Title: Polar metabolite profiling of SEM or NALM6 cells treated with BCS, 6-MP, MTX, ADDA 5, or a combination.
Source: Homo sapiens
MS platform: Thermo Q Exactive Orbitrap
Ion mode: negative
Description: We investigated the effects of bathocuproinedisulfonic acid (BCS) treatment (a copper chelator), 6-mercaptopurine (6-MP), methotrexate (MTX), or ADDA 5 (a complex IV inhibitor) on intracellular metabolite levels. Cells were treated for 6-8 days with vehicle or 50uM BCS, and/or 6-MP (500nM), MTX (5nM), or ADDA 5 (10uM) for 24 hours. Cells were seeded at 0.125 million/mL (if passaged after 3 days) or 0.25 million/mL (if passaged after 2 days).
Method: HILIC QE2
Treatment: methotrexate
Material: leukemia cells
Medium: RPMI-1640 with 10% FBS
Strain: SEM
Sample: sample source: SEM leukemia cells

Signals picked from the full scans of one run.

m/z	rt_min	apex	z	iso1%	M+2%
106.042	1.27	3.7e6	-	-	-
106.042	1.52	4.3e6	1	5	-
106.042	1.82	4.2e6	-	-	-
283.264	1.86	4.0e6	1	19	3
306.985	1.87	2.0e7	1	12	8
255.233	1.87	6.0e6	1	17	2
332.006	1.87	4.5e6	-	-	-
335.017	1.87	4.5e6	1	16	2
349.009	1.87	3.7e6	-	-	-
379.006	1.94	3.5e8	1	18	8
226.018	1.94	1.3e8	1	9	4
422.996	1.94	1.2e8	1	19	8
153.998	1.94	9.6e7	1	6	4
333.014	1.94	4.7e7	1	13	21
306.985	1.94	4.2e7	1	12	8
847.004	1.94	3.5e7	1	37	24
242.013	1.94	2.0e7	1	10	5
547.962	1.94	1.4e7	1	25	40
350.975	1.94	1.2e7	1	15	9
293.176	1.94	1.1e7	1	18	2
332.006	1.94	1.0e7	-	-	-
349.009	1.94	7.9e6	1	16	8
364.986	1.94	6.6e6	1	11	9
274.003	1.94	4.6e6	1	10	3
347.035	1.94	4.5e6	1	16	3
309.171	1.94	4.5e6	1	18	2
265.029	1.94	4.4e6	1	11	3
276.987	1.94	4.4e6	1	12	9
152.990	1.94	4.4e6	-	-	-
275.979	1.94	4.3e6	-	-	-
374.245	1.94	3.7e6	1	24	-
547.963	2.06	5.8e6	1	23	40
226.018	2.13	1.3e7	1	9	4
242.177	2.16	7.3e6	1	12	1
192.050	2.16	3.7e6	1	11	6
80.965	2.16	3.1e6	-	-	-
346.051	2.23	3.8e6	1	15	4
302.061	2.23	3.7e6	1	16	5
106.042	2.31	7.8e6	1	5	-
109.042	2.31	3.5e6	1	6	-
178.993	2.33	8.2e6	-	-	-
148.995	2.33	6.2e6	1	7	-
155.987	2.36	6.3e6	1	6	34
135.058	2.43	1.1e8	1	8	-
121.042	2.43	8.3e6	-	-	-
226.019	2.43	3.9e6	1	10	4
237.052	2.45	3.7e6	1	11	2
381.981	2.53	6.4e6	1	14	8
182.988	2.53	5.6e6	1	6	3
165.068	2.55	6.9e6	1	9	-
237.052	2.55	6.5e6	1	11	-
149.037	2.55	4.9e6	-	-	-
148.995	2.80	1.0e7	1	7	5
178.993	2.85	1.4e7	1	8	4
193.008	2.85	3.4e6	1	8	-
193.008	3.02	3.8e6	-	-	-
197.987	3.15	2.8e7	1	7	4
458.909	3.20	1.0e7	1	17	16
381.970	3.20	6.3e6	1	16	7
365.975	3.20	4.0e6	1	9	9
410.960	3.20	3.7e6	1	15	6
106.042	3.32	6.8e6	1	5	-
178.993	3.37	2.0e7	-	-	-
410.960	3.37	1.6e7	1	16	7
381.970	3.37	1.2e7	1	15	7
193.008	3.37	7.0e6	-	-	-
222.982	3.37	3.3e6	1	8	6
109.042	3.44	4.5e6	-	-	-
338.958	3.52	7.1e6	1	11	2
135.058	3.52	4.2e6	-	-	-
167.995	3.52	3.3e6	1	7	-
365.975	3.54	1.6e7	1	14	8
458.909	3.54	1.5e7	1	17	17
427.939	3.54	1.5e7	-	-	-
428.932	3.54	1.1e7	1	16	-
381.970	3.54	8.5e6	1	17	8
178.993	3.54	1.9e7	-	-	-
148.995	3.54	9.4e6	1	7	4
124.993	3.54	3.4e6	-	-	-
106.042	3.59	8.4e6	1	5	-
83.025	3.59	3.2e6	-	-	-
111.010	3.61	3.5e6	-	-	-
80.965	3.61	3.4e6	-	-	-
129.021	3.64	2.1e7	1	6	-
228.951	3.64	6.2e6	-	-	-
101.025	3.64	4.4e6	-	-	-
193.008	3.66	5.5e6	-	-	-
426.937	3.69	1.6e8	1	18	13
292.964	3.69	2.0e7	1	11	13
338.957	3.69	1.9e7	1	11	12
365.975	3.69	1.9e7	1	13	8
458.909	3.69	1.8e7	1	17	15
381.970	3.69	6.5e6	1	15	7
410.960	3.69	5.3e6	1	17	10
350.975	3.73	1.1e7	1	15	9
185.965	3.73	4.4e6	-	-	-
153.998	3.76	7.2e7	1	6	4
154.964	3.76	3.5e7	1	7	9
790.941	3.76	2.2e7	1	38	23
126.970	3.76	1.6e7	1	5	8
276.988	3.76	9.8e6	-	-	-
138.021	3.76	6.5e6	1	7	-
124.995	3.76	5.2e6	1	6	-
168.985	3.76	4.5e6	-	-	-
142.964	3.76	4.0e6	-	-	-
289.954	3.76	4.0e6	1	10	9
200.018	3.76	3.5e6	-	-	-
213.992	3.76	3.4e6	-	-	-
245.971	3.76	3.4e6	-	-	-
205.987	3.76	3.3e6	-	-	-
242.982	3.76	3.3e6	-	-	-
822.913	3.76	3.2e6	1	33	-
135.987	3.76	3.1e6	-	-	-
394.965	3.78	4.3e8	1	16	8
257.981	3.78	3.9e8	1	13	13
306.985	3.78	1.5e8	1	12	8
229.987	3.78	3.3e7	1	13	12
260.993	3.78	8.1e6	1	9	-
273.976	3.78	7.0e6	-	-	-
303.974	3.78	6.8e6	1	13	9
275.979	3.78	6.0e6	-	-	-
261.981	3.78	4.4e6	-	-	-
232.974	3.78	4.0e6	1	9	-
276.987	3.93	1.3e7	-	-	-
338.957	3.93	9.3e6	1	14	13
394.965	3.95	8.0e8	1	17	11
306.985	3.95	2.4e8	1	14	9
259.979	3.95	1.3e8	-	-	-
426.937	3.95	1.3e8	1	17	12
292.964	3.95	1.2e7	1	13	12
260.992	3.95	1.1e7	1	14	8
458.909	3.95	9.2e6	1	16	17
365.975	3.95	4.8e6	-	-	-
245.982	3.95	3.2e6	-	-	-
350.975	3.95	2.8e7	1	14	-
153.994	3.95	5.2e6	-	-	-
276.987	4.00	2.2e7	1	10	-
232.974	4.00	1.2e7	-	-	-
231.990	4.00	1.2e7	1	8	-
261.981	4.00	1.1e7	-	-	-
338.958	4.00	8.6e6	-	-	-
242.982	4.00	8.6e6	1	10	-
245.982	4.00	8.4e6	1	13	-
233.982	4.00	8.2e6	-	-	-
258.978	4.00	7.8e6	-	-	-
227.005	4.00	6.9e6	1	7	-
458.909	4.00	6.2e6	-	-	-
228.979	4.00	3.9e6	-	-	-
308.990	4.00	3.8e6	1	12	9
230.982	4.00	3.1e6	-	-	-
152.990	4.05	1.2e8	1	6	5
184.962	4.05	6.5e7	-	-	-
350.975	4.05	4.3e7	1	15	8
122.992	4.05	3.9e7	-	-	-
186.958	4.05	5.1e6	-	-	-
178.993	4.05	5.0e6	-	-	-
94.996	4.05	3.1e6	-	-	-
396.961	4.12	1.0e8	1	11	-
426.937	4.12	9.7e7	1	18	13
303.975	4.12	3.2e7	-	-	-
276.987	4.12	2.2e7	-	-	-
791.943	4.12	2.0e7	-	-	-
138.021	4.12	2.0e7	-	-	-
261.980	4.12	1.2e7	-	-	-
233.982	4.12	1.2e7	-	-	-
245.982	4.12	9.6e6	-	-	-
292.964	4.12	9.3e6	-	-	-
338.958	4.12	8.4e6	1	11	18
258.977	4.12	6.5e6	-	-	-
458.909	4.12	5.7e6	-	-	-
394.945	4.12	5.5e6	-	-	-
212.985	4.12	4.5e6	-	-	-
257.872	4.12	4.4e6	-	-	-
245.972	4.12	4.1e6	-	-	-
228.979	4.12	4.0e6	-	-	-
793.941	4.12	3.9e6	-	-	-
289.954	4.12	3.1e6	-	-	-
153.994	4.17	7.5e6	-	-	-
185.965	4.17	3.5e6	-	-	-
124.995	4.22	9.1e6	-	-	-
182.010	4.22	7.0e6	-	-	-
154.982	4.22	5.6e6	-	-	-
186.958	4.22	4.8e6	-	-	-
94.996	4.22	3.4e6	-	-	-
184.962	4.24	5.0e7	-	-	-
139.991	4.24	1.7e7	-	-	-
124.000	4.24	5.2e6	-	-	-
178.993	4.24	4.2e6	-	-	-
426.937	4.26	7.5e7	1	17	13
276.988	4.26	2.0e7	-	-	-
229.959	4.26	4.6e6	-	-	-
458.909	4.26	3.8e6	-	-	-
426.937	4.34	6.6e7	1	18	12
276.987	4.34	3.5e7	-	-	-
292.965	4.34	9.3e6	1	18	-
245.972	4.34	9.1e6	-	-	-
338.958	4.34	7.2e6	-	-	-
641.945	4.34	6.8e6	1	29	-
258.091	4.34	6.2e6	-	-	-
154.964	4.34	2.6e7	-	-	-
